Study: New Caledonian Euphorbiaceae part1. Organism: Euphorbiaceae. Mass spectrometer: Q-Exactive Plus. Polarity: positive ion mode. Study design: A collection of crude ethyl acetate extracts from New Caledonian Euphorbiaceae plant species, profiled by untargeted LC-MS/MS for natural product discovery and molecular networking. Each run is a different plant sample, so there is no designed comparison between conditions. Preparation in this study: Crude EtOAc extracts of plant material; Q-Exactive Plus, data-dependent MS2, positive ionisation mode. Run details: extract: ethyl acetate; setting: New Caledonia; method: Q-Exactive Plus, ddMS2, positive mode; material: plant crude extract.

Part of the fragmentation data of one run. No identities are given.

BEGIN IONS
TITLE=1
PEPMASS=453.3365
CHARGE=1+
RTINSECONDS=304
95.0860 83
107.0859 83
119.0857 84
121.1014 78
133.1013 67
145.1013 69
159.1169 67
187.1482 82
189.1639 100
201.1640 90
END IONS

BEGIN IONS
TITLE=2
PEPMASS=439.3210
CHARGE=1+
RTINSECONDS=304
95.0860 89
107.0859 83
119.0857 73
121.1014 73
145.1012 60
147.1169 62
187.1482 100
189.1276 81
189.1638 68
203.1432 73
END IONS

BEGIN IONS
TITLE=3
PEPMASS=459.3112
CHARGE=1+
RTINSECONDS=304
81.0704 37
95.0860 53
107.0860 43
109.1015 39
119.0857 42
121.1013 49
147.1169 46
187.1482 100
189.1642 49
201.1640 37
END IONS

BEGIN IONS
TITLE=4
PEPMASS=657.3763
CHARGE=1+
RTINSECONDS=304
63.9295 6
63.9333 6
230.9884 1
390.8997 1
445.4461 1
523.5848 1
533.6450 1
613.3871 16
614.3900 3
657.3768 100
END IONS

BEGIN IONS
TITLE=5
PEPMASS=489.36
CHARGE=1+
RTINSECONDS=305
81.0704 52
95.0860 100
107.0859 63
109.1015 71
119.0859 74
121.1014 74
175.1482 62
187.1480 79
189.1645 75
443.3539 79
END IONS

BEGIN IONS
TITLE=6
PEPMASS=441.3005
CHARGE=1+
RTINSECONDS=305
95.0861 40
107.0859 31
109.1015 40
119.0858 39
121.1015 41
133.1013 28
145.1012 32
187.1483 100
189.1639 30
201.1640 31
END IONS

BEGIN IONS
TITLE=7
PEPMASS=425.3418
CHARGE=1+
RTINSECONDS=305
81.0705 43
95.0861 100
107.0860 51
109.1016 68
121.1014 49
133.1013 33
135.1171 39
149.1328 47
175.1484 34
187.1484 31
END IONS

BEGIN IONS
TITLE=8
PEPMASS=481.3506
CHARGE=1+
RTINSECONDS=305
95.0858 2
105.0700 2
107.0858 2
119.0858 2
121.1015 2
159.1167 2
173.1330 1
183.1175 2
187.1486 2
481.3504 100
END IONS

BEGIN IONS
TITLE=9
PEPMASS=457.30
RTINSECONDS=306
63.9147 7
121.1032 9
135.1189 10
295.2439 7
303.1956 29
365.2842 15
393.2788 11
411.2897 100
412.2928 23
457.2943 24
END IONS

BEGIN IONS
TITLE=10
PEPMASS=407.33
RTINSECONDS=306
95.0860 62
107.0860 47
109.1016 41
119.0859 42
121.1015 48
133.1014 42
145.1014 45
159.1170 36
187.1484 100
201.1640 36
END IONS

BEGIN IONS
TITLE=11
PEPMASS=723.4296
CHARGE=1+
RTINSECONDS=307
125.0211 34
157.0471 24
230.0762 23
231.0839 17
329.1571 17
427.2318 14
507.2935 100
508.2963 19
661.4296 53
662.4325 15
END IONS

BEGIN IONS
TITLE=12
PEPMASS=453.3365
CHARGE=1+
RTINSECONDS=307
95.0861 100
107.0859 67
119.0858 86
121.1014 69
133.1014 66
145.1012 71
159.1171 62
187.1483 70
189.1642 80
201.1640 82
END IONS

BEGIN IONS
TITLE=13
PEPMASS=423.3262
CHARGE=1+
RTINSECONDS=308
95.0859 100
107.0858 76
109.1014 63
119.0856 71
121.1013 74
145.1011 54
151.0753 80
163.1480 56
187.1481 96
201.1636 59
END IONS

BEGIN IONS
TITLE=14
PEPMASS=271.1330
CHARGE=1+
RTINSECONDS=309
91.0547 4
95.0860 4
111.0445 4
193.1014 7
211.0769 7
211.1118 27
235.1119 53
236.1151 8
253.1225 21
271.1331 100
END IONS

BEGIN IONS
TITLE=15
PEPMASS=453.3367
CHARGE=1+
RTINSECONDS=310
95.0860 100
107.0859 80
119.0857 94
121.1014 74
133.1013 59
145.1013 63
159.1170 69
187.1482 82
189.1640 77
201.1639 94
END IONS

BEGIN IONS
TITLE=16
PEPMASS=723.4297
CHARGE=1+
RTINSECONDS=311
157.0471 23
230.0762 26
231.0836 14
329.1569 19
427.2305 12
465.3699 14
507.2934 100
508.2968 18
661.4290 52
662.4315 14
END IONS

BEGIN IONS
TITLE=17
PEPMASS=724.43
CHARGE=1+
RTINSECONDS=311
157.0472 36
230.0760 32
231.0835 21
329.1572 21
427.2311 15
465.3707 16
507.2934 100
508.2969 64
661.4291 44
662.4321 47
END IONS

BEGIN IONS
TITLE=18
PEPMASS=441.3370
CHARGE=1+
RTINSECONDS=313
81.0705 56
95.0860 100
107.0858 45
109.1016 50
119.0859 33
121.1013 46
123.1172 31
133.1012 34
137.1327 43
187.1484 40
END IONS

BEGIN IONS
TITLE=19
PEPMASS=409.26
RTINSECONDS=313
81.0704 34
95.0859 70
107.0860 33
109.1015 35
119.0856 32
121.1012 35
133.1013 26
173.1324 28
187.1483 45
409.2568 100
END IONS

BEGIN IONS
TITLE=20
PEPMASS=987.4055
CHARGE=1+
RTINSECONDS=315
195.0629 42
213.0735 8
281.0996 100
299.1107 12
367.1365 75
385.1472 10
453.1735 39
471.1843 7
539.2104 21
625.2474 9
END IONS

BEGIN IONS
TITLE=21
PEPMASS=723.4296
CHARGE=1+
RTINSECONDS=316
213.0734 12
230.0761 64
231.0833 16
329.1570 18
427.2306 16
453.3337 12
507.2933 100
508.2961 19
661.4290 55
662.4324 16
END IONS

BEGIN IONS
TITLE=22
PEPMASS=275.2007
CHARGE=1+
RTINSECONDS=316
91.0547 69
105.0702 81
119.0857 74
131.0857 68
133.1013 61
145.1012 85
147.1169 62
159.1168 50
215.1795 44
275.2006 100
END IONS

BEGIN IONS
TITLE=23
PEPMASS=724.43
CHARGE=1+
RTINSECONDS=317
213.0734 16
230.0761 86
231.0826 27
329.1566 24
427.2301 15
453.3339 12
507.2935 100
508.2967 62
661.4291 44
662.4319 48
END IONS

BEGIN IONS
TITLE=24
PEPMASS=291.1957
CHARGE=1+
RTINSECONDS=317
57.0342 100
67.0549 66
79.0547 44
81.0704 53
91.0546 62
93.0703 47
95.0495 48
95.0859 43
119.0857 50
131.0856 47
END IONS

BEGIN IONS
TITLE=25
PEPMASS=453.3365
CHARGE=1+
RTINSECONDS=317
95.0859 100
107.0858 83
119.0856 93
121.1013 84
133.1012 67
159.1167 68
161.1325 66
187.1481 72
189.1636 87
201.1637 97
END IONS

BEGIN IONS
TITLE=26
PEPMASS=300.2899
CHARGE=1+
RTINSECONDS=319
57.0706 15
58.0659 34
69.0705 3
71.0861 12
85.1016 7
104.0710 55
264.2686 3
269.0439 3
282.2794 6
300.2898 100
END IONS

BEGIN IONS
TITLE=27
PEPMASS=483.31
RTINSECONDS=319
107.0858 84
119.0856 100
121.1015 74
133.1013 76
145.1008 68
159.1165 67
173.1324 87
175.1485 67
187.1478 97
483.3078 89
END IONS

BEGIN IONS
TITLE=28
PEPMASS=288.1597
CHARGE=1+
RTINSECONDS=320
63.9268 3
174.0911 1
201.0785 9
202.0862 9
204.1018 6
217.0730 2
232.0968 100
233.1002 10
288.1594 16
END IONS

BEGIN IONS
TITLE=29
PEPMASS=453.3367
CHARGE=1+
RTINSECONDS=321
95.0860 85
107.0859 78
119.0858 75
121.1015 76
133.1013 63
159.1168 67
175.1483 63
187.1483 73
189.1639 100
201.1638 90
END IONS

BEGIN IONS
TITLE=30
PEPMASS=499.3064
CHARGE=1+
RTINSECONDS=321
119.0858 48
121.1015 41
133.1012 41
145.1015 53
157.1012 64
173.1324 54
175.1483 100
187.1480 49
199.1483 40
253.1954 44
END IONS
